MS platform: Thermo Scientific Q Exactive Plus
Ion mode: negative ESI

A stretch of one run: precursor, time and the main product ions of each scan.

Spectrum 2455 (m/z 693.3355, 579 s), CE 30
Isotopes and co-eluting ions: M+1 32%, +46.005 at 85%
59.014=98; 105.056=47; 121.030=999; 693.335=830

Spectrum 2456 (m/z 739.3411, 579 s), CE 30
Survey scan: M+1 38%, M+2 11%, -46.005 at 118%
62.687=122; 67.833=999; 83.495=112; 95.097=134; 97.437=376; 110.471=115; 139.673=130; 204.857=117

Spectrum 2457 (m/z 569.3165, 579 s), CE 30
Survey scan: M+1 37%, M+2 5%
90.088=12; 143.889=12; 165.092=14; 181.067=15; 468.876=12; 569.317=999

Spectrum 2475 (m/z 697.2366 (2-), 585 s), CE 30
111.020=137; 112.004=349; 118.066=186; 119.029=82; 124.028=131; 125.036=84; 164.072=200; 175.062=202; 184.073=126; 189.104=147; 190.051=116; 215.083=442; 232.045=121; 233.094=143; 250.055=116; 259.074=265; 276.034=142; 313.132=86; 345.194=147; 615.198=80; 649.244=94; 653.247=230; 653.747=131; 662.227=171; 666.235=366; 666.736=153; 671.234=251; 671.739=107; 675.243=530; 675.740=197; 679.228=300; 679.724=132; 688.232=999; 688.731=598; 689.229=178; 697.236=601

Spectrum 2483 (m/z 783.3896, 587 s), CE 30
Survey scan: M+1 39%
57.073=755; 257.805=745; 273.182=999; 339.695=783; 401.208=923

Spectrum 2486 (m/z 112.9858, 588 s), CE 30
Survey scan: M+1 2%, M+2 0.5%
59.849=427; 61.934=417; 68.655=995; 68.659=757; 70.752=458; 70.916=434; 83.198=408; 85.305=372; 97.441=999; 109.562=411

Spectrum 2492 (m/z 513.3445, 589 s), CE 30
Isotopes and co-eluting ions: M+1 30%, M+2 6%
67.906=778; 67.910=269; 166.044=154; 398.688=133; 402.794=150; 440.048=142; 513.346=999

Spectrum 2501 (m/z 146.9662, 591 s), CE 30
61.988=999; 87.925=85; 102.949=174; 123.947=53

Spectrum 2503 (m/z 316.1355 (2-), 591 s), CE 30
69.528=8; 79.035=7; 79.957=18; 80.965=7; 96.960=16; 97.439=8; 301.113=16; 301.613=6; 316.135=999; 536.276=7

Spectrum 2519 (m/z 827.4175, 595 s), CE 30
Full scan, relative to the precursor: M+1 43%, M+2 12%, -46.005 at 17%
68.169=976; 68.173=822; 82.575=343; 97.440=999; 772.866=747

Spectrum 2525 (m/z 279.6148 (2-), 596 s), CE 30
63.895=15; 67.993=19; 67.995=33; 67.998=24; 68.689=57; 68.693=20; 96.960=308; 97.437=40; 97.443=22; 129.342=16; 170.188=15; 172.660=17; 223.570=19; 279.614=999; 410.904=17; 462.269=199; 463.272=39; 524.933=21

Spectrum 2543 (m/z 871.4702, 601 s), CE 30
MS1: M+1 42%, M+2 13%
386.350=886; 497.397=875; 619.229=797; 657.938=894; 772.813=999

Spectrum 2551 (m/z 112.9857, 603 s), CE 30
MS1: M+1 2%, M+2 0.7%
51.377=870; 54.080=767; 67.065=777; 83.865=847; 97.439=999; 98.507=723

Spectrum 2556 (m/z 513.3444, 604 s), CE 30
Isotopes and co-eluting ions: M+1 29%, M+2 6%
67.907=426; 67.911=293; 96.961=152; 188.231=94; 467.341=171; 513.348=999

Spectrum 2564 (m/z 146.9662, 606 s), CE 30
61.988=999; 87.925=56; 102.949=146

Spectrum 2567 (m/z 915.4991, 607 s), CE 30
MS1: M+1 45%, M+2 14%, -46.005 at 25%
66.538=805; 67.775=670; 73.397=693; 78.614=769; 127.133=770; 476.361=801; 707.828=999

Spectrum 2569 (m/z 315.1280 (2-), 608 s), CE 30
54.233=6; 63.892=5; 68.491=23; 68.517=6; 69.078=6; 69.278=7; 79.957=42; 96.960=22; 97.437=8; 97.442=9; 110.875=6; 126.373=6; 138.000=8; 193.112=7; 193.302=8; 243.402=7; 271.145=12; 289.339=8; 300.104=19; 301.110=15; 315.127=999; 316.637=22; 503.609=9; 533.294=10; 535.274=20; 607.388=7

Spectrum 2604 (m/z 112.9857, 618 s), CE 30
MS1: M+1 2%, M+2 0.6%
68.084=317; 68.088=999; 97.438=673

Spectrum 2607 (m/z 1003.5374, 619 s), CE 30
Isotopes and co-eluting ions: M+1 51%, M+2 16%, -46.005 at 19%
109.855=691; 122.025=451; 188.891=512; 271.270=598; 325.723=505; 347.032=573; 533.771=504; 772.710=999

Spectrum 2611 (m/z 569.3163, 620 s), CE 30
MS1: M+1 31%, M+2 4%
96.960=53; 264.184=6; 324.994=7; 481.280=7; 569.316=999

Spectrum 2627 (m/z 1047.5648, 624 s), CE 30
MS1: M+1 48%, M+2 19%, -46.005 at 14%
93.066=580; 610.253=611; 772.735=999; 774.866=562

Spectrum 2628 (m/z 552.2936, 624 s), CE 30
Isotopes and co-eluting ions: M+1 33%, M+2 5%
96.026=42; 129.104=156; 147.045=96; 164.072=569; 227.176=184; 233.167=137; 277.157=45; 390.242=93; 399.687=40; 414.240=54; 432.250=447; 462.263=121; 552.295=999

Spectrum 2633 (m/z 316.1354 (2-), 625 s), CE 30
51.795=10; 53.470=10; 57.155=10; 57.235=11; 70.631=11; 79.957=19; 90.964=9; 96.960=17; 141.954=9; 152.741=10; 160.589=11; 295.288=10; 301.113=25; 301.614=12; 316.135=999; 418.661=11; 425.648=12

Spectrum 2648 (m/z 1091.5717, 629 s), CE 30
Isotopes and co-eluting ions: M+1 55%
89.078=727; 397.416=802; 535.178=733; 967.099=891; 1028.670=999

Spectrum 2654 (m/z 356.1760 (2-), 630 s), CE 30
50.162=9; 57.035=17; 59.161=10; 63.920=9; 68.918=34; 75.009=180; 77.940=9; 85.030=97; 86.177=9; 95.014=15; 96.024=10; 96.960=21; 97.440=19; 99.009=12; 113.024=35; 157.014=9; 201.876=10; 258.554=9; 356.176=999; 505.299=13; 509.737=11; 530.209=10; 537.326=146; 538.328=40; 637.344=44

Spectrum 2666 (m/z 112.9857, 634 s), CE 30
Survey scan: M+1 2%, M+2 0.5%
51.561=184; 52.162=206; 58.211=183; 74.526=179; 88.152=183; 97.437=999

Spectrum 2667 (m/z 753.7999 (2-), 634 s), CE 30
111.020=129; 112.004=144; 119.029=83; 125.036=61; 128.036=60; 130.087=337; 175.063=96; 184.073=80; 189.068=111; 193.074=83; 215.083=333; 241.096=59; 260.131=65; 277.157=135; 313.132=121; 345.194=84; 346.179=75; 372.157=240; 389.120=113; 709.791=210; 710.292=122; 719.281=64; 722.777=393; 723.277=198; 723.780=118; 727.780=72; 728.280=71; 731.782=493; 732.287=335; 732.790=79; 735.768=127; 736.267=78; 744.773=736; 745.276=434; 745.776=208; 753.799=999

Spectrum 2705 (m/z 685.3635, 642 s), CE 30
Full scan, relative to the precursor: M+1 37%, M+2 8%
139.837=27; 347.293=26; 644.050=29; 685.363=999

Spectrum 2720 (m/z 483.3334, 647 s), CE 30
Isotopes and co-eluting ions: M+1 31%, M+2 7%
52.020=49; 61.988=64; 67.995=405; 96.960=61; 101.008=52; 112.147=51; 307.209=56; 430.680=53; 432.936=61; 483.336=999

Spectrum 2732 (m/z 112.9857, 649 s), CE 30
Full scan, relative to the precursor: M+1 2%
112.101=999

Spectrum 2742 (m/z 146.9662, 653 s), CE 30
61.988=999; 87.925=45; 102.949=115

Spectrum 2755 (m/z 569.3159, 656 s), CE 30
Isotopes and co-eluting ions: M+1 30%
177.093=14; 423.222=12; 447.189=9; 569.315=999

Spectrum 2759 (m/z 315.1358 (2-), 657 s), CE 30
53.739=9; 59.014=24; 68.045=15; 68.048=21; 68.493=37; 68.498=17; 78.208=9; 79.957=21; 80.943=11; 96.960=14; 97.438=19; 120.082=19; 120.382=11; 162.081=12; 166.067=11; 215.119=50; 215.361=11; 243.114=21; 243.151=29; 253.135=67; 271.146=53; 287.140=149; 315.134=999; 483.259=10

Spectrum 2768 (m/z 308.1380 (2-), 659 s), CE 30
53.893=8; 66.044=7; 67.853=18; 67.856=20; 68.531=29; 79.614=8; 85.974=10; 88.112=8; 96.960=30; 97.440=25; 159.748=8; 184.251=9; 207.994=8; 243.285=10; 308.138=999; 519.317=11

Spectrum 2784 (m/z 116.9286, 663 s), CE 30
50.558=654; 56.308=661; 63.801=712; 68.673=999; 68.676=869; 75.888=634; 97.442=820

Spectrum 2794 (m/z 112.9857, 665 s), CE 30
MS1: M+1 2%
57.235=934; 58.296=831; 66.903=832; 99.197=999; 110.045=889

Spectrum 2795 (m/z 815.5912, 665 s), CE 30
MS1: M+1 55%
407.280=999; 408.283=136

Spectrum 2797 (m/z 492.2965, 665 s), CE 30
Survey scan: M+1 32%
61.988=437; 84.009=999; 407.282=47

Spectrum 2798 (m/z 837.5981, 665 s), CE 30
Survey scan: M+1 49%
93.065=48; 407.280=785; 408.284=128; 837.599=999

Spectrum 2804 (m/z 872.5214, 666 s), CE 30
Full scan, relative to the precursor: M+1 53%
73.029=45; 96.960=79; 253.135=234; 323.284=41; 348.171=202; 360.171=41; 376.203=183; 407.282=108; 420.193=744; 421.196=65; 464.183=999; 464.296=90; 465.187=279; 465.320=233
